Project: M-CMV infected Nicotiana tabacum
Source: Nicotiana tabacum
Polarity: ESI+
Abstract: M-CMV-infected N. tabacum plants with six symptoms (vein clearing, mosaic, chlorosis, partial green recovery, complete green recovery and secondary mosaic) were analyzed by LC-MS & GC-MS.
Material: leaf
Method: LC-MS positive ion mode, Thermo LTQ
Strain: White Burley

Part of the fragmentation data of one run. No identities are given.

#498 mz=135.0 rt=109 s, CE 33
Product m/z I
88.9        100
135.0       24

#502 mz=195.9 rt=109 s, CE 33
Product m/z I
163.1       15
163.8       100
177.1       5
178.0       4
182.0       4

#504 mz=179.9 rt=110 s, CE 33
Product m/z I
123.0       3
131.9       14
133.0       60
134.0       25
146.9       6
147.9       7
151.1       6
152.1       3
161.1       12
162.2       19
163.0       100

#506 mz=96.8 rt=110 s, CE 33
Product m/z I
54.9        1
96.8        100

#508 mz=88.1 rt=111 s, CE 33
Product m/z I
59.9        1
71.0        1
87.8        100

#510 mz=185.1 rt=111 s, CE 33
Product m/z I
110.1       4
133.9       100
166.2       6
166.9       12
167.9       5

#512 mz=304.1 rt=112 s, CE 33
Product m/z I
199.0       25
286.4       29
287.0       100

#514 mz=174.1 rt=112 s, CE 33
Product m/z I
126.1       9
127.1       55
128.0       100
156.1       4
157.1       5

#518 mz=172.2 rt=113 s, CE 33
Product m/z I
124.0       5
125.0       34
126.0       95
127.0       100
154.0       3
155.0       6
156.0       5

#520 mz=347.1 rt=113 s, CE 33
Product m/z I
127.1       5
128.1       4
172.3       8
173.0       81
174.0       100
175.1       6

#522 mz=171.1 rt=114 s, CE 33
Product m/z I
124.1       31
125.0       100
126.0       34
153.2       4
154.0       4

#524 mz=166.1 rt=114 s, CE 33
Product m/z I
120.0       100
148.9       4

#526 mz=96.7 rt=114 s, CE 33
Product m/z I
95.9        83
96.8        100

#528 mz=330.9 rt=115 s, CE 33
Product m/z I
120.0       10
166.1       100

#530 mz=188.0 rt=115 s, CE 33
Product m/z I
87.9        11
104.9       8
113.9       4
127.0       7
128.1       6
141.2       6
142.0       5
143.0       4
145.0       8
151.0       6
151.9       8
153.0       5
155.0       84
156.0       29
159.0       10
160.1       9
161.1       4
169.0       53
170.1       95
171.1       100
173.0       10
173.9       5

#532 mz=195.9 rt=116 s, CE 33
Product m/z I
162.9       10
163.8       100
177.1       5
178.1       4
181.9       4

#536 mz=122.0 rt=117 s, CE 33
Product m/z I
105.0       100
122.0       26

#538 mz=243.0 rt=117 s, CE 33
Product m/z I
105.0       4
122.0       100

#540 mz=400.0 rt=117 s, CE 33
Product m/z I
122.0       100
279.2       32

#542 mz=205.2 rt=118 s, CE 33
Product m/z I
122.0       40
148.9       9
169.1       9
170.1       24
186.0       40
187.1       100
188.0       6

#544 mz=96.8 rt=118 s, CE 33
Product m/z I
69.0        1
97.0        100

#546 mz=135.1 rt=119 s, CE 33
Product m/z I
88.9        100
135.1       23

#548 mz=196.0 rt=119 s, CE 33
Product m/z I
162.9       9
163.8       100
177.2       4
178.1       5
179.1       4
181.8       6

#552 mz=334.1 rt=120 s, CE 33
Product m/z I
137.0       5
154.9       100
316.8       9

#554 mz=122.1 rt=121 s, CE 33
Product m/z I
105.0       100
121.9       30

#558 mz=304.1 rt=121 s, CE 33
Product m/z I
199.0       17
286.0       5
286.9       100

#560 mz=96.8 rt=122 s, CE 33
Product m/z I
68.9        1
96.8        100

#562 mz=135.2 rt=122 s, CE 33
Product m/z I
89.0        100
107.0       4
135.1       27

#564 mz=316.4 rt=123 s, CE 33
Product m/z I
159.0       4
176.1       12
216.1       100
217.1       10
260.2       5

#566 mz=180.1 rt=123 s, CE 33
Product m/z I
132.0       12
133.0       60
134.0       57
135.0       11
148.1       4
151.1       3
160.9       11
162.1       19
163.1       100
180.2       3

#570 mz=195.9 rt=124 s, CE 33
Product m/z I
162.9       9
163.9       100
177.1       5
178.1       7
181.6       5

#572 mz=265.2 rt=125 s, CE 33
Product m/z I
89.0        5
113.9       13
115.0       9
151.9       9
177.1       70
178.2       4
206.2       23
207.2       4
248.2       100
249.3       9

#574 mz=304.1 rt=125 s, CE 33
Product m/z I
199.2       21
258.1       3
286.3       32
287.0       100

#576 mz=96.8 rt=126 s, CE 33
Product m/z I
55.0        1
96.8        100

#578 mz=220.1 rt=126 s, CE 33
Product m/z I
89.9        39
115.8       4
174.2       4
184.1       25
202.1       100

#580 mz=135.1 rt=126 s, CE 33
Product m/z I
88.9        100
107.0       3
134.9       23

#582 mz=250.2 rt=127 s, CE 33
Product m/z I
83.9        100

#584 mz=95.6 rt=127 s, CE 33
Product m/z I
94.9        83
95.8        100

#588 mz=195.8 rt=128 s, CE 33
Product m/z I
162.9       14
163.9       100
177.0       5
178.1       9
181.8       5

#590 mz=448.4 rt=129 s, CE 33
Product m/z I
259.2       100
260.2       14
277.2       12
284.1       40
285.2       7
301.3       81
302.2       28
319.2       40
320.4       4
385.2       4
388.4       11
402.2       5
406.2       51
407.3       11
413.3       7
430.4       71
431.4       26
432.3       4
